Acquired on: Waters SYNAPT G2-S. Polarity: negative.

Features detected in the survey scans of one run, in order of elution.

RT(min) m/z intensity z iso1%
12.14 820.501 5.6e2 - -
12.14 781.508 5.4e2 - -
12.14 886.505 5.3e2 1 80
12.14 624.203 4.9e2 - -
12.14 763.535 4.8e2 - -
12.14 304.236 4.3e2 - -
12.14 802.489 4.0e2 - -
12.14 805.510 3.6e2 - -
12.14 864.519 3.5e2 - -
12.14 874.456 3.5e2 - -
12.16 528.308 2.8e3 1 33
12.16 794.568 1.8e3 1 26
12.16 656.574 1.7e3 1 51
12.16 720.495 1.3e3 1 70
12.16 450.261 1.2e3 1 37
12.16 842.456 1.1e3 1 56
12.16 786.503 1.0e3 - -
12.16 848.533 8.7e2 - -
12.16 869.478 8.5e2 - -
12.16 600.202 8.1e2 - -
12.16 835.515 7.1e2 - -
12.16 898.560 6.7e2 1 68
12.16 864.459 6.6e2 - -
12.16 793.502 6.6e2 - -
12.16 771.503 5.1e2 - -
12.16 727.543 5.0e2 - -
12.16 591.311 4.9e2 - -
12.16 698.509 4.9e2 - -
12.16 878.555 4.4e2 - -
12.16 850.473 4.3e2 - -
12.16 784.542 4.3e2 - -
12.16 481.313 4.1e2 - -
12.16 866.508 3.9e2 - -
12.16 842.555 3.8e2 - -
12.16 814.523 3.7e2 - -
12.16 929.591 3.6e2 - -
12.16 883.589 3.6e2 - -
12.16 852.449 3.6e2 - -
12.16 820.538 3.3e2 - -
12.18 736.521 8.7e2 1 67
12.18 508.341 6.8e2 - -
12.18 795.508 6.6e2 1 60
12.18 846.553 5.2e2 1 64
12.18 853.505 3.9e2 - -
12.18 816.501 3.5e2 - -
12.18 908.474 3.4e2 - -
12.19 842.483 7.3e2 - -
12.19 721.492 6.7e2 - -
12.19 822.546 6.6e2 - -
12.19 700.526 5.9e2 - -
12.19 906.607 4.6e2 - -
12.21 942.596 4.2e2 - -
12.21 849.535 3.7e2 - -
12.21 691.424 3.6e2 - -
12.23 832.503 6.9e2 - -
12.23 814.437 3.8e2 - -
12.23 737.477 3.5e2 - -
12.25 850.558 4.8e2 - -
12.25 744.491 4.0e2 - -
12.25 869.485 4.0e2 - -
12.29 853.578 3.8e2 - -
12.31 778.566 2.6e3 1 46
12.31 795.551 1.7e3 1 51
12.31 832.489 7.9e2 - -
12.33 269.249 3.4e3 - -
12.33 601.408 7.2e2 - -
12.33 770.531 6.7e2 - -
12.33 333.280 6.5e2 - -
12.34 832.555 5.8e2 - -
12.36 295.264 1.6e3 - -
12.36 724.533 4.1e2 - -
12.38 874.562 8.0e2 - -
12.38 888.685 6.1e2 - -
12.38 821.533 4.3e2 - -
12.41 721.483 4.7e2 - -
12.43 892.479 4.5e2 - -
12.43 763.489 3.4e2 - -
12.47 297.244 7.5e2 - -
12.47 836.540 6.4e2 - -
12.47 834.531 6.3e2 - -
12.47 819.568 3.7e2 - -
12.47 756.551 3.4e2 - -
12.49 752.521 1.3e3 - -
12.49 723.502 6.6e2 - -
12.49 477.282 5.8e2 - -
12.49 499.266 5.0e2 - -
12.49 819.500 5.0e2 - -
12.49 803.574 4.3e2 - -
12.49 467.313 4.1e2 - -
12.49 806.587 3.6e2 - -
12.51 636.428 2.9e3 - -
12.51 817.653 6.7e2 - -
12.51 737.530 5.4e2 1 54
12.51 700.525 5.2e2 - -
12.51 688.492 4.9e2 - -
12.51 769.490 4.4e2 - -
12.51 713.489 3.9e2 - -
12.53 776.551 2.0e3 - -
12.53 599.499 7.7e2 - -
12.53 831.592 6.8e2 1 60
12.53 726.544 5.8e2 - -
12.53 875.574 4.9e2 - -
12.53 503.291 4.6e2 - -
12.53 449.302 3.9e2 - -
12.53 686.476 3.9e2 - -
12.53 353.200 3.8e2 - -
12.53 763.547 3.8e2 - -
12.53 280.264 3.5e2 - -
12.53 690.505 3.5e2 - -
12.54 753.526 6.8e2 1 58
12.54 760.525 6.3e2 - -
12.54 729.525 5.6e2 1 62
12.54 648.457 4.7e2 - -
12.54 696.472 4.4e2 - -
12.54 812.511 4.0e2 - -
12.54 829.505 3.5e2 - -
12.56 637.431 1.6e3 1 25
12.56 771.567 8.4e2 - -
12.56 566.477 7.6e2 - -
12.56 605.328 6.8e2 1 39
12.56 745.555 6.4e2 - -
12.56 480.310 5.5e2 - -
12.56 452.322 5.1e2 - -
12.56 479.319 4.8e2 - -
12.56 508.363 3.7e2 - -
12.56 764.551 3.6e2 - -
12.58 752.549 8.2e2 - -
12.58 788.521 7.4e2 - -
12.58 762.544 4.9e2 - -
12.58 718.522 4.5e2 - -
12.58 823.570 4.4e2 - -
12.59 778.557 6.9e2 - -
12.59 480.303 5.9e2 - -
12.59 816.517 3.4e2 - -
12.61 590.491 2.1e3 1 51
12.61 555.515 8.0e2 - -
12.61 781.563 5.3e2 1 50
12.61 503.297 4.6e2 - -
12.61 762.571 4.3e2 - -
12.61 860.524 3.6e2 - -
12.63 567.480 4.4e2 - -
12.66 874.571 7.6e2 - -
12.66 617.508 5.7e2 - -
12.66 654.440 3.9e2 - -
12.66 916.579 3.5e2 - -
12.69 908.564 4.5e2 1 61
12.69 716.565 3.7e2 - -
12.71 600.518 3.5e3 1 37
12.71 666.602 3.2e3 1 47
12.71 554.514 3.1e3 1 35
12.71 502.289 2.1e3 - -
12.71 608.524 2.0e3 1 42
12.71 780.551 2.0e3 1 41
12.71 859.527 1.9e3 - -
12.71 770.564 1.9e3 - -
12.71 818.502 1.9e3 - -
12.71 498.261 1.8e3 - -
12.71 476.277 1.8e3 - -
12.71 662.441 1.6e3 1 34
12.71 327.290 1.6e3 - -
12.71 819.514 1.6e3 1 61
12.71 680.615 1.5e3 1 37
12.71 341.269 1.2e3 1 31
12.71 732.492 1.2e3 1 41
12.71 795.535 1.1e3 1 47
12.71 720.492 1.1e3 - -
12.71 527.296 1.0e3 - -
12.71 816.551 9.6e2 1 68
12.71 327.232 9.4e2 - -
12.71 885.538 9.0e2 - -
12.71 721.498 8.7e2 - -
12.71 828.500 7.3e2 - -
12.71 479.300 7.2e2 - -
12.71 745.501 7.0e2 - -
12.71 778.568 6.9e2 - -
12.71 898.567 6.4e2 1 84
12.71 692.615 5.9e2 - -
12.71 798.529 5.9e2 - -
12.71 821.532 5.9e2 - -
12.71 822.532 5.7e2 - -
12.71 598.496 5.6e2 - -
12.71 562.518 5.6e2 - -
12.71 744.493 5.0e2 - -
12.71 789.512 4.7e2 - -
12.71 758.533 4.6e2 - -
12.71 882.584 4.3e2 - -
12.71 719.464 4.3e2 - -
12.71 793.499 4.2e2 - -
12.71 297.242 4.0e2 - -
12.71 784.496 3.8e2 - -
12.71 683.591 3.7e2 1 58
12.71 848.547 3.7e2 - -
12.71 904.582 3.5e2 - -
12.71 758.511 3.5e2 1 72
12.71 832.556 3.5e2 - -
12.71 832.599 3.4e2 - -
12.71 784.548 3.3e2 1 63
12.73 862.657 3.1e3 1 48
12.73 528.308 2.3e3 1 34
12.73 772.523 1.5e3 - -
12.73 724.524 1.4e3 1 32
12.73 656.573 1.2e3 - -
12.73 874.550 1.1e3 - -
12.73 736.524 1.1e3 - -
12.73 620.597 8.8e2 1 54
12.73 822.562 8.5e2 - -
12.73 834.518 8.1e2 - -
12.73 731.484 8.0e2 - -
12.73 762.537 7.6e2 - -
12.73 852.630 7.5e2 1 43
12.73 832.539 7.4e2 - -
12.73 818.566 6.8e2 1 44
12.73 852.499 6.8e2 - -
12.73 879.650 6.7e2 1 44
12.73 760.527 6.7e2 1 42
12.73 726.539 6.3e2 1 47
12.73 844.495 5.7e2 - -
12.73 752.510 5.2e2 - -
12.73 846.517 5.0e2 - -
12.73 861.535 4.9e2 - -
12.73 841.440 4.6e2 - -
12.73 846.432 4.3e2 - -
12.73 878.555 4.3e2 - -
12.73 734.506 4.3e2 - -
12.73 796.515 4.1e2 - -
12.73 825.542 4.0e2 - -
12.73 796.577 4.0e2 - -
12.73 843.456 3.8e2 - -
12.73 869.471 3.8e2 1 47
12.73 906.581 3.7e2 - -
12.73 815.485 3.6e2 - -
12.73 339.185 3.5e2 - -
12.73 634.406 3.5e2 - -
12.73 696.462 3.5e2 - -
12.73 758.496 3.4e2 1 74
12.74 866.500 2.7e3 - -
12.74 868.508 6.2e2 - -
12.74 848.525 5.6e2 1 68
12.74 812.504 4.3e2 - -
12.74 871.518 3.6e2 - -
12.76 848.445 8.0e2 - -
12.76 874.580 5.0e2 1 81
12.76 143.922 3.3e2 - -
12.76 379.320 3.3e2 - -
12.78 721.488 5.1e2 - -
12.78 213.015 5.0e2 - -
12.79 805.576 9.4e2 - -
12.79 829.577 3.6e2 - -
12.79 900.563 3.4e2 - -
12.81 359.153 9.9e2 - -
12.81 427.214 7.9e2 - -
12.81 586.330 4.5e2 - -
12.81 341.004 4.0e2 - -
12.81 864.439 3.8e2 - -
12.81 853.572 3.6e2 - -
12.84 585.328 6.4e2 - -
12.84 876.575 3.9e2 - -
12.84 842.444 3.3e2 - -
12.87 610.540 2.5e3 1 38
12.89 502.280 5.3e2 - -
12.91 564.535 6.4e2 - -
12.91 892.480 5.3e2 - -
12.93 602.508 5.1e2 1 41
12.93 850.473 4.4e2 1 67
12.93 225.150 4.2e2 - -
12.93 565.536 4.0e2 - -
12.93 876.472 3.5e2 - -
12.94 255.233 1.6e3 - -
12.94 878.561 4.4e2 - -
12.94 898.563 4.2e2 - -
12.94 664.454 3.5e2 - -
12.96 508.340 9.1e2 - -
12.98 661.437 3.3e3 - -
12.98 874.557 7.5e2 - -
12.98 725.526 4.6e2 - -
12.98 559.469 3.5e2 - -
12.99 568.493 1.0e3 1 23
12.99 832.531 7.1e2 - -
12.99 558.465 5.4e2 - -
13.02 365.342 1.6e3 1 31
13.02 588.475 1.0e3 1 38
13.02 552.498 8.8e2 1 44
13.04 723.513 3.1e3 1 43
13.04 383.352 2.9e3 1 31
13.04 849.442 6.4e2 - -
13.07 339.326 1.1e3 1 35
13.07 826.563 3.3e2 - -
13.09 875.566 3.8e2 - -
13.11 892.480 5.1e2 - -
13.11 860.541 4.5e2 - -
13.13 739.509 1.3e3 - -
13.13 823.442 8.0e2 - -
13.13 337.207 5.5e2 - -
13.13 745.546 5.3e2 - -
13.14 834.536 7.3e2 - -
13.14 865.446 4.0e2 - -
13.14 697.476 3.9e2 - -
13.16 605.403 1.4e3 - -
13.16 297.279 1.0e3 - -
13.16 849.453 6.0e2 - -
13.16 824.552 3.6e2 - -
13.18 892.459 8.6e2 - -
13.21 830.592 5.8e2 - -
13.21 683.595 4.1e2 - -
13.21 900.567 3.4e2 - -
13.22 772.529 7.1e2 - -
13.22 846.429 5.5e2 - -
13.22 255.230 3.8e2 - -
13.24 605.377 4.8e2 - -
13.24 480.305 3.7e2 - -
13.26 874.569 5.5e2 - -
13.26 760.552 4.5e2 - -
13.27 714.551 7.9e2 1 55
13.27 760.559 5.2e2 - -
13.27 725.527 4.1e2 - -
13.27 838.440 3.9e2 - -
13.31 502.296 5.6e2 - -
13.31 795.575 3.7e2 1 71
13.33 149.995 6.7e2 - -
13.33 248.974 5.0e2 - -
13.34 692.618 2.0e3 1 62
13.34 776.559 7.2e2 - -
13.34 368.361 4.0e2 - -
13.36 97.934 1.8e3 - -
13.36 139.929 1.7e3 - -
13.36 143.923 1.2e3 - -
13.36 690.601 6.8e2 - -
13.39 738.505 2.6e3 - -
13.39 671.464 2.2e3 1 42
13.39 788.520 1.3e3 1 42
13.39 745.500 1.0e3 - -
13.39 646.613 7.9e2 - -
13.41 682.589 3.5e3 1 48
13.41 908.427 3.2e3 - -
13.41 451.319 3.2e3 1 29
13.41 819.514 2.9e3 1 83
13.41 695.464 2.8e3 - -
13.41 479.319 2.7e3 - -
13.41 395.247 2.1e3 - -
13.41 893.472 2.0e3 - -
13.41 100.934 1.9e3 - -
13.41 824.544 1.8e3 - -
13.41 881.507 1.6e3 - -
13.41 475.287 1.5e3 - -
13.41 872.451 1.4e3 - -
13.41 731.483 1.4e3 1 58
13.41 797.531 1.4e3 1 52
13.41 888.465 1.3e3 - -
13.41 862.539 1.3e3 - -
13.41 719.465 1.2e3 - -
13.41 721.480 1.2e3 - -
13.41 894.490 1.2e3 - -
13.41 874.553 1.2e3 - -
13.41 897.464 1.2e3 - -
13.41 888.445 1.1e3 - -
13.41 132.901 1.1e3 - -
13.41 818.535 1.1e3 - -
13.41 929.601 1.0e3 - -
13.41 736.517 9.9e2 - -
13.41 771.513 9.2e2 - -
13.41 899.569 9.2e2 - -
13.41 680.571 7.4e2 - -
13.41 899.521 7.0e2 - -
13.41 844.519 6.5e2 - -
13.41 836.449 6.2e2 - -
13.41 850.520 5.4e2 - -
13.42 277.184 3.1e3 - -
13.42 578.217 3.1e3 - -
13.42 291.199 2.9e3 - -
13.42 135.895 2.6e3 - -
13.42 628.232 2.5e3 - -
13.42 576.202 2.1e3 1 46
13.42 114.934 2.0e3 - -
13.42 894.461 1.6e3 - -
13.42 118.927 1.5e3 - -
13.42 550.187 1.4e3 - -
13.42 437.266 1.3e3 - -
13.42 872.489 1.3e3 - -
13.42 922.488 1.2e3 - -
13.42 137.892 1.0e3 - -
13.42 598.207 9.8e2 - -
13.42 896.467 9.4e2 - -
13.42 303.199 8.3e2 - -
13.42 904.595 8.1e2 - -
13.42 898.504 5.9e2 - -
13.42 419.256 4.0e2 - -
13.44 901.542 2.7e3 1 37
13.44 947.508 1.9e3 1 70
13.44 855.500 1.7e3 1 72
13.44 909.546 1.4e3 - -
13.44 881.515 1.4e3 1 65
13.44 967.533 1.4e3 1 53
13.44 697.354 1.2e3 - -
13.44 599.317 1.1e3 - -
13.44 423.288 1.0e3 - -
13.44 965.519 1.0e3 - -
13.44 963.505 7.9e2 - -
13.44 915.519 7.7e2 1 70
13.44 769.502 7.4e2 1 64
13.44 701.348 7.0e2 - -
